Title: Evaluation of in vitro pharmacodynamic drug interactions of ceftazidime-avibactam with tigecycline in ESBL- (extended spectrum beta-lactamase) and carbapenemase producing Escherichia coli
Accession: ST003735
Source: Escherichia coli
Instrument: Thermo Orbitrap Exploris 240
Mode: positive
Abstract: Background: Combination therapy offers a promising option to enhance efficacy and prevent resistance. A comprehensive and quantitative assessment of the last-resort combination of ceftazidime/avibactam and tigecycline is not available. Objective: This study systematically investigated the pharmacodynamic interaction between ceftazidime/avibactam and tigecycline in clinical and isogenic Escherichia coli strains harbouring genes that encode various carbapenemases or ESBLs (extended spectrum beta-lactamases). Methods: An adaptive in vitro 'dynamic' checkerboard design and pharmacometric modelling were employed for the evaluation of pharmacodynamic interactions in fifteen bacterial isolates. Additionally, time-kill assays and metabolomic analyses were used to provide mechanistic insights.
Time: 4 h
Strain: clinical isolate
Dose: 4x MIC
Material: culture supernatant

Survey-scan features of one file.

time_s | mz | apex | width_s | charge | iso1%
786 | 285.1690 | 2.9e4 | 22 | - | -
787 | 104.0705 | 9.8e5 | 4 | - | -
787 | 228.4170 | 6.2e4 | 60 | - | -
787 | 742.8680 | 4.8e4 | 14 | - | -
787 | 253.1544 | 3.4e4 | 15 | - | -
787 | 236.1392 | 3.3e4 | 13 | - | -
788 | 188.2120 | 3.9e4 | 27 | - | -
789 | 714.8659 | 1.0e5 | 40 | - | -
789 | 598.5552 | 5.5e4 | 21 | - | -
789 | 268.9980 | 3.4e4 | 11 | - | -
789 | 227.1753 | 3.0e4 | 16 | - | -
790 | 90.0548 | 1.2e6 | 13 | - | -
790 | 257.1244 | 1.1e5 | 6 | - | -
790 | 478.2733 | 7.9e4 | 38 | - | -
790 | 131.1290 | 7.5e4 | 11 | - | -
791 | 117.0740 | 6.9e5 | 6 | - | -
791 | 130.0861 | 5.8e5 | 33 | - | -
791 | 100.0757 | 5.0e5 | 7 | - | -
791 | 310.1759 | 5.0e5 | 6 | 1 | 16
792 | 122.0843 | 6.3e4 | 4 | - | -
792 | 476.9133 | 5.8e4 | 24 | - | -
792 | 74.0599 | 6.4e5 | 18 | - | -
792 | 116.0718 | 3.3e5 | 4 | - | -
792 | 106.0497 | 1.9e5 | 11 | - | -
792 | 227.1222 | 3.1e4 | 18 | - | -
793 | 104.0527 | 2.5e5 | 33 | - | -
793 | 438.3786 | 3.2e4 | 44 | - | -
793 | 371.2163 | 3.1e4 | 18 | - | -
794 | 209.1031 | 2.9e4 | 6 | - | -
795 | 122.0710 | 3.6e4 | 15 | - | -
795 | 302.2072 | 3.5e4 | 32 | - | -
797 | 120.0806 | 1.0e6 | 51 | - | -
797 | 122.0848 | 6.9e4 | 3 | - | -
798 | 84.0807 | 3.5e5 | 10 | - | -
798 | 257.1971 | 8.8e4 | 7 | - | -
798 | 228.4185 | 5.7e4 | 8 | - | -
798 | 179.0926 | 3.6e4 | 20 | - | -
798 | 200.1645 | 2.9e4 | 9 | - | -
799 | 117.0675 | 6.6e4 | 28 | - | -
799 | 139.1228 | 3.6e4 | 32 | - | -
800 | 90.0548 | 1.2e6 | 15 | - | -
800 | 131.1177 | 5.2e5 | 279 | - | -
800 | 122.0626 | 3.5e4 | 41 | - | -
800 | 312.1777 | 3.2e4 | 9 | - | -
801 | 153.1329 | 7.8e4 | 6 | - | -
801 | 148.1097 | 5.9e4 | 7 | - | -
801 | 203.2229 | 4.3e4 | 8 | - | -
801 | 136.1063 | 3.9e4 | 4 | - | -
802 | 84.0807 | 7.6e5 | 6 | 1 | 5
802 | 247.1084 | 3.2e5 | 6 | - | -
802 | 275.2076 | 2.6e5 | 9 | 1 | 13
802 | 371.2320 | 2.1e5 | 4 | - | -
802 | 191.0766 | 7.7e4 | 7 | - | -
802 | 102.0912 | 4.1e4 | 75 | - | -
802 | 328.0636 | 3.6e4 | 6 | - | -
803 | 263.0825 | 5.1e5 | 7 | 1 | 13
803 | 129.1021 | 3.4e5 | 32 | 1 | 8
803 | 360.2352 | 4.6e4 | 10 | - | -
803 | 208.1079 | 3.3e4 | 19 | - | -
803 | 135.0274 | 3.1e4 | 19 | - | -
803 | 417.0827 | 3.0e4 | 5 | - | -
803 | 231.0651 | 3.0e4 | 7 | - | -
804 | 103.1229 | 2.5e5 | 210 | - | -
804 | 106.0497 | 2.0e5 | 18 | - | -
804 | 705.6815 | 3.5e4 | 9 | - | -
804 | 146.1651 | 3.4e4 | 12 | - | -
804 | 218.1497 | 3.0e4 | 20 | - | -
806 | 132.0653 | 1.1e6 | 12 | - | -
806 | 115.0865 | 4.6e5 | 34 | - | -
806 | 221.1032 | 3.5e4 | 25 | - | -
806 | 184.1331 | 2.9e4 | 7 | - | -
806 | 161.0919 | 3.0e4 | 43 | - | -
807 | 507.2777 | 2.9e4 | 6 | - | -
808 | 134.0350 | 3.8e4 | 51 | - | -
809 | 100.0756 | 5.7e5 | 20 | - | -
810 | 285.1191 | 1.3e5 | 6 | - | -
810 | 610.6496 | 3.7e4 | 11 | - | -
810 | 643.9943 | 3.5e4 | 21 | - | -
810 | 126.1007 | 3.1e4 | 17 | - | -
811 | 74.0599 | 6.2e5 | 13 | - | -
811 | 303.1773 | 1.9e5 | 6 | - | -
811 | 116.0679 | 1.5e5 | 15 | - | -
811 | 331.6825 | 3.3e4 | 13 | - | -
811 | 288.1916 | 3.2e4 | 58 | - | -
812 | 122.0782 | 9.4e4 | 28 | - | -
812 | 116.0883 | 4.1e4 | 27 | - | -
812 | 186.1235 | 3.5e4 | 149 | - | -
813 | 132.0985 | 4.9e4 | 18 | - | -
813 | 110.0599 | 3.7e4 | 26 | - | -
813 | 599.3065 | 2.9e4 | 10 | - | -
814 | 147.0811 | 2.9e4 | 70 | - | -
814 | 81.0446 | 2.8e4 | 8 | - | -
815 | 132.1036 | 1.4e5 | 9 | - | -
815 | 285.2031 | 5.1e4 | 5 | - | -
815 | 122.0863 | 3.4e4 | 15 | - | -
815 | 125.1071 | 3.4e4 | 81 | - | -
815 | 512.4151 | 3.0e4 | 19 | - | -
815 | 214.1265 | 3.0e4 | 13 | - | -
816 | 121.0647 | 8.2e4 | 74 | - | -
817 | 195.1127 | 1.4e5 | 168 | - | -
817 | 122.0994 | 3.6e4 | 52 | - | -
818 | 84.0806 | 2.8e5 | 4 | - | -
818 | 181.0970 | 9.3e4 | 42 | - | -
818 | 663.4528 | 3.6e4 | 84 | - | -
818 | 152.0817 | 3.3e4 | 78 | - | -
818 | 75.0633 | 3.0e4 | 40 | - | -
818 | 115.0865 | 4.6e5 | 36 | - | -
818 | 148.0774 | 8.9e4 | 101 | - | -
818 | 98.0963 | 3.6e4 | 45 | - | -
818 | 259.2015 | 3.4e4 | 27 | - | -
819 | 178.1225 | 3.3e4 | 82 | - | -
820 | 246.1559 | 2.8e5 | 6 | - | -
820 | 74.0963 | 2.4e5 | 13 | - | -
820 | 599.0562 | 5.4e4 | 9 | - | -
820 | 179.0926 | 4.1e4 | 33 | - | -
821 | 117.0766 | 4.0e4 | 11 | - | -
821 | 134.0710 | 3.4e4 | 29 | - | -
821 | 231.1338 | 3.1e4 | 112 | - | -
822 | 117.0675 | 6.1e4 | 19 | - | -
823 | 84.0806 | 3.3e5 | 27 | - | -
823 | 106.0497 | 1.9e5 | 13 | - | -
823 | 779.0642 | 5.2e4 | 9 | - | -
823 | 263.1423 | 3.2e4 | 26 | - | -
823 | 584.2999 | 2.9e4 | 13 | - | -
824 | 133.0970 | 7.9e4 | 7 | - | -
824 | 530.6091 | 5.3e4 | 6 | - | -
824 | 218.1579 | 3.8e4 | 45 | - | -
824 | 528.2881 | 3.2e4 | 7 | - | -
824 | 156.1130 | 3.2e4 | 61 | - | -
825 | 100.0756 | 6.1e5 | 16 | - | -
825 | 288.1914 | 3.7e4 | 5 | - | -
826 | 74.0599 | 6.0e5 | 24 | - | -
828 | 598.6304 | 8.3e4 | 6 | - | -
828 | 228.4186 | 4.8e4 | 26 | - | -
828 | 240.1705 | 4.5e4 | 15 | - | -
828 | 210.0953 | 3.9e4 | 59 | - | -
829 | 257.1970 | 2.6e5 | 6 | - | -
830 | 104.0705 | 1.1e6 | 47 | - | -
830 | 132.0654 | 1.1e6 | 11 | - | -
830 | 104.0527 | 2.5e5 | 124 | - | -
830 | 438.2709 | 4.4e4 | 16 | - | -
830 | 221.0953 | 3.9e4 | 166 | - | -
830 | 340.2227 | 3.8e4 | 39 | - | -
830 | 282.1445 | 3.0e4 | 13 | - | -
830 | 275.1712 | 2.9e4 | 6 | - | -
830 | 797.7382 | 3.9e4 | 43 | - | -
830 | 778.7309 | 3.1e4 | 16 | - | -
830 | 581.7789 | 3.0e4 | 39 | - | -
830 | 208.1079 | 3.0e4 | 17 | - | -
831 | 444.2638 | 3.5e4 | 6 | - | -
831 | 168.0766 | 3.2e4 | 59 | - | -
832 | 598.2961 | 1.6e5 | 33 | - | -
833 | 276.1663 | 3.4e5 | 10 | 1 | 13
833 | 106.0497 | 1.7e5 | 7 | - | -
833 | 584.5505 | 4.2e4 | 21 | - | -
833 | 283.1750 | 3.2e4 | 19 | - | -
834 | 798.0719 | 5.5e4 | 15 | - | -
834 | 113.1072 | 2.8e4 | 16 | - | -
836 | 160.0967 | 3.4e4 | 202 | - | -
836 | 438.3784 | 3.3e4 | 15 | - | -
836 | 209.1031 | 3.0e4 | 43 | - | -
837 | 148.0774 | 9.8e4 | 32 | - | -
837 | 289.1545 | 3.9e4 | 19 | - | -
837 | 152.1181 | 3.2e4 | 26 | - | -
838 | 74.0963 | 2.3e5 | 14 | - | -
838 | 246.1559 | 9.5e4 | 6 | - | -
838 | 530.9433 | 5.1e4 | 43 | - | -
838 | 117.0765 | 4.2e4 | 6 | - | -
838 | 259.2014 | 2.9e4 | 15 | - | -
839 | 248.1604 | 1.8e5 | 13 | - | -
840 | 236.1392 | 3.1e4 | 19 | - | -
841 | 132.0654 | 1.0e6 | 9 | - | -
841 | 167.0895 | 3.5e5 | 245 | - | -
841 | 218.1498 | 3.2e5 | 12 | 1 | 10
841 | 122.0627 | 3.6e4 | 21 | - | -
841 | 176.1110 | 3.3e4 | 19 | - | -
841 | 291.0973 | 3.3e4 | 30 | - | -
841 | 122.0707 | 3.1e4 | 27 | - | -
842 | 104.0705 | 1.0e6 | 19 | - | -
842 | 75.0633 | 2.9e4 | 8 | - | -
842 | 232.1402 | 8.0e4 | 6 | - | -
842 | 188.0705 | 3.0e4 | 25 | - | -
842 | 253.1179 | 2.9e4 | 7 | - | -
843 | 122.0838 | 7.5e4 | 11 | - | -
843 | 247.1114 | 4.1e4 | 27 | - | -
843 | 896.4388 | 3.1e4 | 35 | - | -
843 | 170.1286 | 2.9e4 | 23 | - | -
844 | 338.2071 | 3.2e4 | 22 | - | -
845 | 132.0653 | 1.0e6 | 3 | - | -
845 | 100.0756 | 6.3e5 | 8 | - | -
845 | 74.0599 | 6.1e5 | 13 | - | -
845 | 117.0675 | 5.8e4 | 14 | - | -
845 | 528.6223 | 3.2e4 | 42 | - | -
845 | 131.0531 | 3.1e4 | 75 | - | -
846 | 116.0876 | 5.1e4 | 18 | - | -
846 | 133.0983 | 3.0e4 | 48 | - | -
847 | 74.0963 | 2.4e5 | 75 | - | -
847 | 597.9619 | 1.4e5 | 46 | 1 | 29
848 | 106.0497 | 1.8e5 | 16 | - | -
848 | 132.0985 | 4.7e4 | 19 | - | -
848 | 798.4063 | 3.5e4 | 15 | - | -
848 | 154.0974 | 2.9e4 | 57 | - | -
848 | 231.0738 | 2.9e4 | 24 | - | -
849 | 182.1174 | 3.6e4 | 52 | - | -
849 | 166.0830 | 3.1e4 | 5 | - | -
849 | 134.0710 | 2.9e4 | 20 | - | -
850 | 116.0741 | 7.4e4 | 7 | - | -
850 | 158.9612 | 3.3e4 | 24 | - | -
851 | 304.1609 | 6.3e4 | 5 | - | -
851 | 131.0490 | 4.3e4 | 98 | - | -
851 | 684.2015 | 3.2e4 | 10 | - | -
851 | 162.0760 | 3.2e4 | 40 | - | -
852 | 90.0548 | 1.2e6 | 57 | - | -
852 | 132.0653 | 1.0e6 | 14 | - | -
853 | 610.6497 | 4.6e4 | 6 | - | -
854 | 198.1317 | 3.6e4 | 37 | - | -
854 | 599.0573 | 3.0e4 | 7 | - | -
854 | 244.1735 | 3.0e4 | 44 | - | -
854 | 100.0756 | 5.4e5 | 7 | - | -
854 | 117.0674 | 5.5e4 | 6 | - | -
854 | 584.5504 | 4.5e4 | 7 | - | -
854 | 263.1423 | 3.8e4 | 13 | - | -
854 | 526.4307 | 3.2e4 | 16 | - | -
854 | 476.5786 | 3.0e4 | 14 | - | -
855 | 104.0706 | 9.4e5 | 9 | - | -
855 | 340.2228 | 3.1e4 | 17 | - | -
856 | 166.1135 | 5.2e4 | 10 | - | -
856 | 374.2347 | 4.7e4 | 38 | - | -
856 | 204.1342 | 4.4e4 | 5 | - | -
856 | 122.0625 | 3.2e4 | 23 | - | -
856 | 102.0912 | 3.1e4 | 13 | - | -
856 | 426.2225 | 2.9e4 | 27 | - | -
857 | 117.0739 | 6.5e5 | 6 | - | -
857 | 106.0497 | 1.7e5 | 5 | - | -
857 | 528.2886 | 6.8e4 | 6 | - | -
858 | 132.0654 | 1.1e6 | 13 | - | -
858 | 480.2543 | 5.5e4 | 7 | - | -
858 | 507.2638 | 3.6e4 | 25 | - | -
858 | 109.0759 | 3.4e4 | 90 | - | -
859 | 186.0161 | 6.1e4 | 28 | - | -
859 | 705.6813 | 5.9e4 | 22 | - | -
859 | 68.0494 | 3.4e4 | 213 | - | -
859 | 167.0814 | 3.2e4 | 180 | - | -
859 | 241.1182 | 3.1e4 | 7 | - | -
860 | 115.0865 | 4.1e5 | 15 | - | -
860 | 152.1181 | 3.3e4 | 11 | - | -
860 | 221.1032 | 3.1e4 | 49 | - | -
861 | 303.2136 | 1.7e5 | 16 | 1 | 21
861 | 122.0711 | 4.4e4 | 6 | - | -
861 | 116.1433 | 3.9e4 | 56 | - | -
861 | 291.0973 | 3.4e4 | 19 | - | -
861 | 180.1130 | 3.0e4 | 19 | - | -
861 | 643.6603 | 2.8e4 | 7 | - | -
862 | 506.9300 | 4.1e4 | 27 | - | -
862 | 154.0974 | 3.5e4 | 12 | - | -
863 | 311.7052 | 1.7e5 | 31 | - | -
863 | 148.0774 | 7.9e4 | 8 | - | -
863 | 444.2637 | 3.8e4 | 14 | - | -
863 | 222.1236 | 3.5e4 | 33 | - | -
863 | 271.2014 | 3.3e4 | 15 | - | -
864 | 106.0497 | 1.5e5 | 5 | - | -
864 | 132.1042 | 9.3e4 | 9 | - | -
864 | 116.0878 | 5.0e4 | 10 | - | -
864 | 122.0994 | 4.1e4 | 45 | - | -
864 | 141.0657 | 2.9e4 | 12 | - | -
865 | 240.1816 | 3.4e4 | 18 | - | -
865 | 203.2229 | 3.0e4 | 15 | - | -
865 | 438.3786 | 2.9e4 | 19 | - | -
866 | 275.2075 | 1.3e6 | 17 | 1 | 12
866 | 188.0704 | 3.0e4 | 22 | - | -
866 | 84.0806 | 3.4e5 | 10 | - | -
866 | 262.1508 | 1.3e5 | 6 | - | -
866 | 297.1894 | 7.2e4 | 18 | - | -
866 | 706.0158 | 5.7e4 | 17 | - | -
866 | 686.8567 | 4.8e4 | 19 | - | -
866 | 126.1007 | 3.0e4 | 4 | - | -
867 | 491.2705 | 4.9e4 | 15 | - | -
867 | 75.0633 | 3.2e4 | 18 | - | -
868 | 117.0675 | 7.8e4 | 53 | - | -
868 | 457.9064 | 5.0e4 | 15 | - | -
869 | 148.0774 | 8.4e4 | 18 | - | -
869 | 714.3641 | 6.3e4 | 11 | - | -
869 | 199.1314 | 5.7e4 | 9 | - | -
869 | 419.2373 | 2.9e4 | 6 | - | -
870 | 397.2555 | 8.1e5 | 7 | 1 | 18
870 | 121.0646 | 8.0e4 | 18 | - | -
870 | 622.4026 | 7.2e4 | 28 | - | -
870 | 190.6181 | 3.6e4 | 7 | - | -
870 | 319.1716 | 3.2e4 | 6 | - | -
870 | 236.1392 | 3.1e4 | 31 | - | -
870 | 340.2228 | 2.9e4 | 76 | - | -
871 | 132.0653 | 1.0e6 | 5 | - | -
871 | 122.0842 | 8.6e4 | 5 | - | -
871 | 416.2977 | 5.5e4 | 7 | - | -
871 | 98.0963 | 3.3e4 | 57 | - | -
872 | 100.0756 | 6.1e5 | 6 | - | -
872 | 106.0497 | 2.2e5 | 15 | - | -
872 | 685.8536 | 1.5e5 | 27 | 2 | 64
873 | 84.0806 | 3.2e5 | 6 | - | -
873 | 208.6525 | 5.5e4 | 6 | - | -
873 | 798.0719 | 3.7e4 | 7 | - | -
873 | 263.1423 | 3.4e4 | 11 | - | -
873 | 133.0978 | 3.2e4 | 55 | - | -
874 | 276.1551 | 7.5e5 | 6 | 1 | 12
874 | 304.1612 | 7.2e5 | 6 | 1 | 10
874 | 298.1370 | 6.5e4 | 6 | - | -
874 | 228.4183 | 6.0e4 | 12 | - | -
874 | 140.0705 | 3.9e4 | 59 | - | -
874 | 599.0559 | 3.6e4 | 7 | - | -
874 | 491.6049 | 3.0e4 | 13 | - | -
874 | 314.2071 | 2.9e4 | 45 | - | -
875 | 312.2070 | 7.3e4 | 25 | - | -
875 | 457.5718 | 6.2e4 | 7 | - | -
875 | 89.1072 | 5.1e4 | 10 | - | -
875 | 714.8657 | 3.5e4 | 39 | - | -
875 | 326.1429 | 3.0e4 | 5 | - | -
875 | 482.4049 | 2.8e4 | 20 | - | -
877 | 189.1021 | 6.9e4 | 80 | - | -
878 | 74.0599 | 5.5e5 | 6 | - | -
878 | 243.2793 | 3.2e4 | 65 | - | -
878 | 190.1437 | 2.9e4 | 16 | - | -
878 | 302.2072 | 2.8e4 | 17 | - | -
879 | 234.1446 | 2.1e5 | 6 | - | -
879 | 166.0894 | 6.1e4 | 5 | - | -
879 | 132.1053 | 4.9e4 | 10 | - | -
879 | 122.0996 | 3.4e4 | 19 | - | -
879 | 218.1579 | 4.6e4 | 36 | - | -
879 | 598.5549 | 3.4e4 | 10 | - | -
880 | 180.0766 | 2.9e4 | 5 | - | -
881 | 132.0653 | 1.1e6 | 7 | - | -
881 | 283.1751 | 4.0e4 | 35 | - | -
882 | 288.1916 | 4.0e4 | 61 | - | -
882 | 152.1181 | 3.4e4 | 21 | - | -
882 | 438.3786 | 3.2e4 | 64 | - | -
882 | 100.0392 | 3.0e4 | 6 | - | -
883 | 116.0538 | 4.5e4 | 20 | - | -
883 | 125.1071 | 3.1e4 | 14 | - | -
883 | 284.1966 | 2.9e4 | 11 | - | -
884 | 122.0826 | 1.9e5 | 5 | - | -
884 | 106.0498 | 1.8e5 | 7 | - | -
884 | 610.9837 | 5.5e4 | 25 | - | -
884 | 196.1079 | 3.6e4 | 84 | - | -
884 | 122.0710 | 3.2e4 | 14 | - | -
884 | 178.1225 | 3.1e4 | 45 | - | -
885 | 476.5790 | 4.7e4 | 9 | - | -
885 | 152.0817 | 2.9e4 | 36 | - | -
886 | 134.0711 | 2.9e4 | 58 | - | -
887 | 84.0806 | 3.2e5 | 17 | - | -
887 | 212.1110 | 3.2e4 | 17 | - | -
888 | 231.2179 | 4.2e4 | 16 | - | -
888 | 247.1113 | 4.1e4 | 10 | - | -
889 | 90.0548 | 1.2e6 | 19 | - | -
889 | 116.0879 | 5.0e4 | 27 | - | -
889 | 75.0633 | 3.5e4 | 12 | - | -
890 | 221.1032 | 3.2e4 | 40 | - | -
890 | 116.0897 | 3.0e4 | 25 | - | -
890 | 250.1776 | 3.0e4 | 22 | - | -
891 | 245.2335 | 1.7e5 | 20 | - | -
891 | 181.0970 | 9.4e4 | 55 | - | -
892 | 262.1509 | 6.2e4 | 6 | - | -
892 | 684.2021 | 4.9e4 | 47 | - | -
892 | 279.0932 | 3.6e4 | 12 | - | -
892 | 133.0986 | 3.1e4 | 45 | - | -
893 | 234.1447 | 1.5e5 | 6 | - | -
893 | 182.1174 | 3.2e4 | 29 | - | -
893 | 90.0548 | 1.1e6 | 6 | - | -
893 | 132.0654 | 1.0e6 | 11 | - | -
893 | 106.0498 | 1.9e5 | 6 | - | -
893 | 222.1237 | 3.3e4 | 15 | - | -
893 | 180.1018 | 3.0e4 | 6 | - | -
894 | 426.2229 | 3.8e4 | 8 | - | -
894 | 122.0993 | 3.7e4 | 43 | - | -
894 | 195.0876 | 3.4e4 | 27 | - | -
896 | 706.0160 | 4.4e4 | 15 | - | -
896 | 166.0815 | 2.8e4 | 8 | - | -
897 | 104.0705 | 1.0e6 | 12 | - | -
897 | 148.0774 | 8.2e4 | 20 | - | -
897 | 132.1049 | 4.7e4 | 21 | - | -
897 | 263.1424 | 4.0e4 | 32 | - | -
897 | 122.0709 | 3.2e4 | 7 | - | -
897 | 156.1130 | 2.9e4 | 19 | - | -
897 | 158.9612 | 2.8e4 | 21 | - | -
898 | 106.0497 | 1.8e5 | 9 | - | -
898 | 147.0810 | 3.2e4 | 57 | - | -
898 | 247.1114 | 3.0e4 | 10 | - | -
899 | 161.0919 | 3.2e4 | 57 | - | -
900 | 117.0740 | 6.5e5 | 6 | - | -
901 | 100.0756 | 6.2e5 | 28 | - | -
901 | 232.1403 | 7.2e4 | 7 | - | -
901 | 168.0766 | 3.1e4 | 32 | - | -
901 | 135.0274 | 2.9e4 | 68 | - | -
902 | 224.1280 | 4.3e4 | 109 | - | -
902 | 214.1185 | 3.1e4 | 13 | - | -
903 | 133.0316 | 4.8e5 | 97 | - | -
903 | 166.0531 | 3.3e4 | 89 | - | -
903 | 260.1426 | 2.9e4 | 36 | - | -
904 | 132.0654 | 9.9e5 | 11 | - | -
904 | 214.1267 | 3.3e4 | 35 | - | -
905 | 152.0705 | 4.6e4 | 194 | - | -
905 | 711.3474 | 3.1e4 | 8 | - | -
